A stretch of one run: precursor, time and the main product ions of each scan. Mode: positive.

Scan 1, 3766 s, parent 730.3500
95.086:5 97.101:4 109.102:4 111.117:2 121.101:3 123.117:2 135.117:2 137.131:2 184.073:39 247.237:2 265.254:2 294.314:4 339.289:100 340.293:10 341.291:2 364.260:2 365.882:1 367.320:18 390.271:2 392.292:17 530.282:1 730.352:27

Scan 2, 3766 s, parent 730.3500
184.182:5 339.406:29 340.364:5 341.309:1 342.191:2 343.153:2 344.184:2 364.393:18 365.402:4 390.425:13 391.419:18 392.437:100 393.436:7 589.810:2 612.921:1 669.866:1 671.857:1 694.937:2 711.285:2 712.070:15 712.835:29 713.802:3

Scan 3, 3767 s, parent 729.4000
341.364:3 343.273:4 365.373:8 366.384:5 390.439:100 391.448:49 445.517:3 520.699:3 559.855:3 571.944:4 597.933:6 599.128:3 612.982:8 668.939:5 669.862:6 671.896:5 673.729:11 684.125:4 710.808:30 711.850:59 712.603:37 713.244:4

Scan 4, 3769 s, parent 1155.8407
485.698:18 501.487:29 513.401:21 545.471:36 547.718:26 569.841:30 594.652:26 595.700:33 787.806:17 794.830:19 827.939:38 890.043:40 991.329:17 1008.472:37 1030.230:34 1044.345:33 1071.226:25 1082.312:36 1084.230:55 1111.926:31 1120.145:30 1138.396:100

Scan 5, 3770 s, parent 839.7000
184.094:93 184.974:2 208.121:2 469.757:3 632.853:2 654.776:4 655.911:4 656.761:8 676.905:3 698.803:6 727.939:6 752.803:3 762.823:4 778.749:5 779.845:77 780.822:100 781.851:3 783.798:2 792.841:5 820.948:5 821.942:35 823.029:3

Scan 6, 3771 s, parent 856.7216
92.945:4 106.916:5 122.851:4 131.845:5 146.982:6 176.843:5 184.073:23 188.867:4 233.820:6 310.311:6 316.229:5 397.901:6 419.029:5 503.216:4 520.843:6 672.624:12 673.630:100 676.661:29 790.225:5 797.619:36 803.377:5

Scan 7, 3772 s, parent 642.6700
296.331:5 297.335:8 298.337:3 352.394:2 353.397:5 354.400:2 441.449:4 442.452:4 456.468:2 525.544:3 526.548:4 539.559:3 540.562:5 553.574:3 554.578:5 567.590:3 568.594:5 582.610:4 596.625:3 623.654:4 624.656:12 642.667:100

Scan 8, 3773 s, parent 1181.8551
480.529:16 505.592:15 509.557:13 572.649:14 596.741:18 635.880:12 696.963:22 738.639:15 769.381:26 773.792:18 786.824:21 814.808:25 818.923:21 841.089:22 951.362:12 969.196:16 1036.119:12 1071.175:21 1127.200:15 1151.381:15 1153.027:16 1165.404:100

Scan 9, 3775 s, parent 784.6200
184.174:5 364.434:1 365.439:1 392.443:45 393.433:47 394.410:19 420.505:1 421.496:1 483.545:3 511.599:1 643.799:100 644.462:5 724.798:3 725.795:2 749.871:2 765.834:8 766.855:14

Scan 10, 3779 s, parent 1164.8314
310.310:15 311.327:8 411.283:11 524.738:29 576.668:13 588.699:10 610.514:12 614.076:16 641.948:24 659.786:9 660.781:52 666.275:11 678.952:100 680.615:8 686.639:15 699.894:12 840.955:44 1003.232:70 1043.215:10 1107.006:9 1127.565:9 1147.397:51

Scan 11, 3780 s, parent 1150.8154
265.315:17 398.654:17 546.485:21 548.530:100 564.609:19 645.072:22 645.880:23 646.943:70 663.908:28 664.969:37 679.996:14 748.792:27 791.711:22 824.065:18 865.861:15 979.155:16 988.518:27 989.172:32 1039.310:21 1115.459:18 1119.388:53 1133.244:46

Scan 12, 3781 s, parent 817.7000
184.129:100 185.096:22 186.107:6 631.656:5 632.751:42 633.697:1 676.926:3 757.911:2 758.732:1 761.957:1 798.996:4 799.955:15

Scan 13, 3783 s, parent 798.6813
184.118:40 340.339:4 358.218:4 406.304:2 600.818:2 618.838:7 636.993:4 657.123:3 657.783:100 658.863:2 674.935:3 686.949:4 696.852:2 700.856:2 738.991:3 739.912:20 740.945:2 755.940:2 763.025:2 780.282:4 780.959:51 781.816:7

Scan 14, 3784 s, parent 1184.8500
488.507:12 556.571:10 584.579:7 641.048:6 667.001:7 698.927:6 745.894:6 839.867:6 850.030:8 905.017:8 1023.194:100 1024.309:16 1025.140:7 1032.615:10 1037.549:8 1087.138:6 1099.193:7 1122.718:6 1127.247:18 1129.513:10 1137.528:10 1167.199:48

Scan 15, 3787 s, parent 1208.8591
567.813:58 582.565:68 624.952:26 641.943:36 647.127:58 648.750:34 723.113:58 896.772:28 978.750:21 993.268:22 1040.213:25 1045.203:31 1046.167:100 1047.107:52 1076.468:21 1096.297:27 1097.219:34 1133.390:20 1151.192:23 1190.508:51 1191.352:46 1192.509:27

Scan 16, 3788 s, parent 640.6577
264.269:24 265.252:8 282.279:38 296.331:22 300.290:38 318.300:17 340.357:14 352.393:35 426.430:21 440.446:12 464.519:10 496.509:21 510.524:21 524.540:14 538.555:12 552.571:13 566.587:15 580.602:20 594.618:21 604.599:13 622.604:50 640.661:100

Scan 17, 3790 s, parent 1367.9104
557.831:41 631.840:39 634.642:29 741.812:30 765.255:62 806.973:52 808.634:27 820.859:46 823.764:56 848.772:28 849.801:54 962.138:42 967.818:34 1000.076:39 1076.147:28 1102.232:29 1147.248:35 1235.792:62 1308.347:82 1338.636:31 1349.431:48 1350.770:100

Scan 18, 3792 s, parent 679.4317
511.446:4 567.524:38 622.169:3 623.521:100 624.177:7 642.888:1 660.900:13 661.887:8 662.823:1

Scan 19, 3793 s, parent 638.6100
267.268:78 281.247:57 282.251:87 283.264:75 296.332:23 300.326:25 311.294:50 323.330:100 336.361:11 337.312:13 338.313:34 339.324:17 352.393:23 356.385:20 382.367:26 396.383:46 412.416:16 440.446:28 454.463:19 466.458:16 604.641:49 620.632:49

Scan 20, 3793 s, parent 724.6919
364.447:8 390.479:4 425.211:2 498.716:2 508.694:6 538.802:8 583.838:2 605.776:8 623.471:13 664.958:2 665.824:2 666.874:24 667.824:5 668.898:3 679.579:100 680.514:3 681.735:11 689.005:3 689.989:9 705.900:17 706.912:67 707.856:13

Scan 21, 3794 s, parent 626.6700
589.926:9 607.937:100 608.937:27

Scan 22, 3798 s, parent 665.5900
290.364:7 341.420:21 364.437:13 534.823:1 553.588:2 608.458:5 609.617:16 617.789:1 629.937:3 630.787:43 633.855:6 646.987:19 648.057:29 648.806:100 649.927:1

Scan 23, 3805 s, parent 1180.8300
340.839:20 493.595:18 545.098:18 568.671:16 571.708:14 582.736:19 672.012:21 677.205:25 690.502:14 749.667:17 752.873:14 820.856:18 832.935:15 857.189:20 882.053:30 896.351:13 995.177:14 1019.134:24 1049.453:21 1068.648:14 1162.213:31 1163.263:100

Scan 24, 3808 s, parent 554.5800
140.093:3 173.096:15 187.806:3 201.127:100 211.161:4 217.122:3 217.161:3 219.137:5 255.232:12 296.331:23 297.334:34 298.313:5 298.340:5 300.325:6 309.278:8 387.952:3 418.324:4 499.333:7 506.564:11 518.698:3 535.596:12 554.577:68

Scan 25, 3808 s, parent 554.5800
145.121:6 155.153:3 158.107:3 173.141:37 201.178:100 201.797:13 203.081:3 219.276:7 255.321:9 300.714:2 479.666:6 494.538:2 499.587:4 501.775:8 506.766:2 507.790:2 508.776:5 518.690:3 519.721:27 535.795:16 536.907:40 537.754:91

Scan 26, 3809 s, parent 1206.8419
504.657:6 534.303:5 567.012:8 583.827:5 594.774:5 620.737:7 629.836:7 646.668:7 721.011:7 791.661:7 966.972:9 1043.131:14 1044.240:47 1045.170:100 1133.349:4 1148.274:9 1149.347:10 1162.491:5 1174.929:8 1188.284:5 1189.419:50 1190.267:4

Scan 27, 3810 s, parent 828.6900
184.179:100 224.201:2 533.773:2 534.560:2 546.498:3 576.635:2 586.507:2 643.765:17 644.510:3 685.931:8 686.861:5 687.911:34 741.377:5 742.124:2 769.007:2 769.753:6 770.954:2 784.302:2 796.930:2 810.007:1 811.023:45 811.793:2

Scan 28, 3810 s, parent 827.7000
184.161:100 185.143:4 665.882:2 685.893:4 686.809:70 688.270:3 740.058:1 767.964:2 769.016:9 770.060:2 785.955:1 792.083:1 810.016:30

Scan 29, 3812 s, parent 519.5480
109.087:5 123.086:9 125.153:5 137.148:6 151.156:5 165.158:7 179.183:3 193.221:4 207.231:4 225.278:6 267.297:7 323.403:5 365.436:3 393.414:13 421.706:5 435.511:16 459.690:4 473.679:2 489.863:2 500.671:6 501.664:100 502.605:8

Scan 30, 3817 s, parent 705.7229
184.196:27 185.219:4 393.485:10 406.487:4 449.662:4 561.807:4 564.850:7 579.732:11 607.868:3 645.030:8 645.926:9 647.797:8 648.703:4 649.713:26 659.917:4 668.889:4 670.088:9 673.980:8 678.027:4 686.885:38 687.898:100 688.858:17

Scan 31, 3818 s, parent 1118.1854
368.916:2 496.857:4 558.561:2 602.813:3 614.831:49 615.467:3 616.890:6 622.906:97 623.893:100 632.855:56 678.835:2 733.962:2 777.052:3 795.071:14 851.129:3 921.073:3 957.081:27 958.259:2 1059.352:3 1075.581:3 1101.289:19 1102.205:4

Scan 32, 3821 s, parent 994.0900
240.267:1 268.299:2 269.302:1 296.330:1 297.334:1 433.282:1 479.539:1 496.545:49 497.548:100 498.551:49

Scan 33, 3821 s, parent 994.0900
496.811:53 497.763:100 498.706:48 499.364:4 624.878:2

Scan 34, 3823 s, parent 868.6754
184.107:100 184.976:6 208.006:5 496.766:32 497.742:81 498.715:65 499.721:10 609.668:4 661.910:8 683.867:63 728.989:13 729.957:4 755.862:12 756.982:5 770.931:4 781.880:10 807.923:3 808.898:24 809.875:17 850.228:9 850.983:14 851.912:4

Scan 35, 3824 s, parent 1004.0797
417.431:9 496.687:100 497.465:5 508.705:81 575.837:4 611.444:4 661.913:6 674.289:5 680.096:4 686.867:3 690.136:4 741.918:5 748.259:6 775.855:5 811.786:4 864.903:6 877.118:4 891.119:4 894.255:5 944.214:11 986.120:28 987.177:5

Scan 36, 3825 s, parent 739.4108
340.148:45 364.162:6 366.305:6 438.525:8 439.522:12 440.474:6 605.853:20 606.853:21 608.951:13 614.791:8 615.928:7 618.657:7 619.942:8 638.865:6 640.808:6 680.964:8 682.131:12 682.990:13 683.820:20 720.976:44 722.054:100 722.662:93

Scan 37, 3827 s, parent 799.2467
184.219:100 185.076:13 497.851:3 532.758:9 548.770:4 555.950:4 560.751:9 599.853:6 616.950:7 657.893:6 658.997:68 659.911:39 668.963:5 684.034:5 738.902:4 740.162:7 740.992:22 741.964:10 755.918:4 782.084:70 782.934:18 783.892:6

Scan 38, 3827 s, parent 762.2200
149.045:17 167.055:7 184.073:100 185.077:13 221.084:8 223.081:7 281.051:11 282.051:7 283.048:14 299.062:18 300.062:12 301.059:23 343.017:6 357.067:12 359.031:8 360.029:7 361.026:17 362.026:7 417.034:16 418.035:8 419.033:7 431.087:9

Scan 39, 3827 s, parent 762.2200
184.150:51 185.145:11 281.131:64 282.127:53 283.145:100 284.130:30 285.141:18 341.143:11 343.113:22 357.189:16 417.170:15 429.224:15 430.193:21 431.224:60 432.212:28 433.238:36 503.292:14 504.293:28 505.258:83 506.268:75 507.251:90 620.806:35

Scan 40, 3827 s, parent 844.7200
125.000:3 184.073:100 185.077:31 186.077:17 659.596:1

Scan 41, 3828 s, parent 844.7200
184.148:62 185.128:24 186.138:16 659.815:100 661.028:2 682.862:4 746.917:1 785.049:2 785.867:1 787.059:1 826.159:5 826.997:30

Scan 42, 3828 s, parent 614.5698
118.123:6 204.102:2 264.268:2 292.300:9 296.329:2 297.332:2 356.351:4 357.355:7 358.358:2 371.372:2 384.383:4 385.386:4 386.396:2 399.403:2 427.436:3 496.545:19 497.548:100 502.344:2 551.594:10 558.416:7 595.620:3 596.629:3

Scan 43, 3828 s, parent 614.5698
341.412:5 356.694:2 483.741:2 496.772:40 497.780:100 498.602:3 550.867:3 551.838:11 557.726:2 558.659:3 579.762:10 595.850:11 596.865:7 597.809:4

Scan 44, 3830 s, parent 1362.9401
616.634:30 649.833:29 758.567:38 833.887:29 853.139:20 864.976:40 933.137:29 946.306:20 997.850:41 999.307:23 1053.324:19 1059.087:29 1160.333:45 1166.253:16 1245.512:48 1267.514:28 1304.279:39 1305.367:25 1316.673:51 1327.494:55 1331.295:35 1345.568:100

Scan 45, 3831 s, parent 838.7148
146.982:15 147.985:1 184.073:27 185.077:2 207.998:4 616.628:2 632.563:1 654.617:9 655.619:25 656.622:100 779.611:6 780.615:53

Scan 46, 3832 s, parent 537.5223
137.136:2 141.144:8 155.144:7 179.190:2 183.196:4 239.294:7 257.303:2 281.275:36 282.221:6 477.740:3 478.744:5 479.759:2 495.678:4 500.742:3 501.784:7 503.098:3 504.267:16 508.714:16 509.711:16 518.724:38 519.939:100 520.839:4

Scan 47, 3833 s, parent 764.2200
149.045:51 151.041:25 167.055:21 184.073:69 223.080:22 283.048:44 284.048:19 299.061:33 300.063:30 301.059:100 302.060:21 303.056:35 357.066:32 359.066:21 361.025:48 362.026:35 363.024:45 417.033:24 418.031:22 419.032:52 420.031:25 433.083:26

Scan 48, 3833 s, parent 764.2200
281.280:32 282.125:35 283.148:90 284.150:44 285.162:37 322.164:21 345.183:15 359.215:18 389.472:36 390.455:26 431.221:25 432.242:26 433.228:43 434.374:15 435.329:21 505.279:25 506.256:49 507.281:100 508.350:43 509.323:48 746.477:53 747.633:35

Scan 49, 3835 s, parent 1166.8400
537.563:30 563.679:22 577.809:15 580.484:16 603.874:19 606.680:16 608.501:15 638.707:15 643.961:14 649.061:17 678.873:28 679.980:14 681.005:26 753.388:34 843.104:17 855.080:19 861.910:14 939.000:18 1107.407:34 1109.075:16 1135.430:68 1149.345:100

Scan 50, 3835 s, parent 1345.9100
523.685:33 547.952:43 687.609:33 744.037:52 768.698:58 784.936:47 796.528:69 797.691:30 799.818:35 821.765:35 851.648:46 886.389:71 990.165:36 1024.072:28 1047.517:41 1061.053:22 1134.409:46 1198.595:37 1214.103:46 1286.617:45 1327.665:100 1328.675:88

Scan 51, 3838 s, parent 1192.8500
520.768:21 552.872:24 554.742:20 589.498:23 604.445:20 629.826:28 632.567:38 641.795:26 704.947:24 707.029:38 835.994:24 854.839:33 867.435:31 894.799:36 907.901:22 937.154:49 1007.323:43 1031.096:34 1054.413:39 1081.228:37 1111.750:39 1175.277:100

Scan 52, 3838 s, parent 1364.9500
329.375:22 363.445:21 521.624:22 737.117:27 760.885:24 761.720:25 790.818:32 817.722:21 849.897:44 871.976:21 930.062:34 976.897:38 999.759:52 1007.167:32 1100.076:33 1130.184:33 1162.138:78 1188.156:33 1243.201:47 1329.604:84 1333.577:45 1347.719:100

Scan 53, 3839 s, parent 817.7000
184.175:100 185.169:27 186.158:9 632.873:3 799.064:2 799.932:26

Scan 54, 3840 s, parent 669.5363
264.268:2 284.294:1 501.348:13 557.411:100 612.462:2 613.473:33 650.637:2 651.645:3 669.541:12

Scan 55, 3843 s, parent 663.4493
551.544:18 562.874:1 606.134:1 607.595:100 608.370:6 627.892:1 632.971:1 644.901:22 645.868:12 646.802:1

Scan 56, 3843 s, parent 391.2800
149.096:98 167.109:21 205.235:2 251.172:2 260.024:2 261.203:19 279.259:100 306.377:3 307.360:3 331.351:1 355.440:1

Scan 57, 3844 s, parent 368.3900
81.110:16 109.146:36 121.045:15 137.120:12 149.193:43 251.128:16 255.249:14 256.260:34 272.303:24 277.112:15 310.367:23 311.724:79 351.411:100

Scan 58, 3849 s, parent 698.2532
149.045:60 167.055:22 207.032:3 209.011:4 221.084:100 223.063:1 225.043:87 227.022:5 239.095:64 281.051:28 285.009:2 295.103:42 299.061:52 313.113:8 341.016:1 355.069:11 359.029:3 369.121:19 415.039:1

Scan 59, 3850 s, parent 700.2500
149.045:86 150.044:10 151.042:14 167.055:35 169.052:5 221.084:87 222.084:22 223.080:26 225.043:100 226.043:23 227.039:30 239.094:50 240.095:18 241.091:17 281.051:25 282.052:7 283.048:12 295.103:8 299.061:38 300.062:19 301.058:25 357.070:4

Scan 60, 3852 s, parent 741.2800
341.700:10 370.664:38 467.662:37 476.967:13 544.788:13 546.055:13 559.800:23 564.898:14 580.898:32 600.691:25 609.852:31 623.939:16 643.979:16 673.897:11 677.989:11 680.987:12 683.061:25 684.031:25 684.997:16 723.054:63 723.965:100 724.904:23

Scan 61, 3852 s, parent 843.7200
184.187:100 185.171:25 588.829:1 657.850:2 658.842:31 659.951:2 785.076:1 825.152:6 825.996:38 826.969:3

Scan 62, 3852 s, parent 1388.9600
455.823:43 670.594:21 783.869:32 784.601:27 787.963:50 829.860:32 862.656:43 1009.259:21 1018.225:59 1025.108:100 1031.263:22 1033.223:32 1060.017:23 1066.266:73 1117.266:42 1186.107:37 1187.139:38 1213.494:45 1249.416:40 1330.420:71 1352.673:18 1371.057:77

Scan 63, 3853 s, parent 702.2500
207.142:7 221.201:30 222.218:21 223.235:33 224.252:9 225.216:7 295.232:20 296.261:23 297.255:40 298.248:12 299.205:14 364.438:50 369.344:14 370.340:20 371.297:43 372.298:25 373.301:20 445.427:10 446.404:8 521.138:11 683.889:28 685.187:100

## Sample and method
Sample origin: Homo sapiens
MS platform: LTQ Orbitrap Velos
Study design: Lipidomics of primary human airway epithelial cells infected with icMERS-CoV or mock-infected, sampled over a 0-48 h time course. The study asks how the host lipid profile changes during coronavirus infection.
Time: 36 h
Material: primary human airway epithelial cells
Treatment: mock infection
Method: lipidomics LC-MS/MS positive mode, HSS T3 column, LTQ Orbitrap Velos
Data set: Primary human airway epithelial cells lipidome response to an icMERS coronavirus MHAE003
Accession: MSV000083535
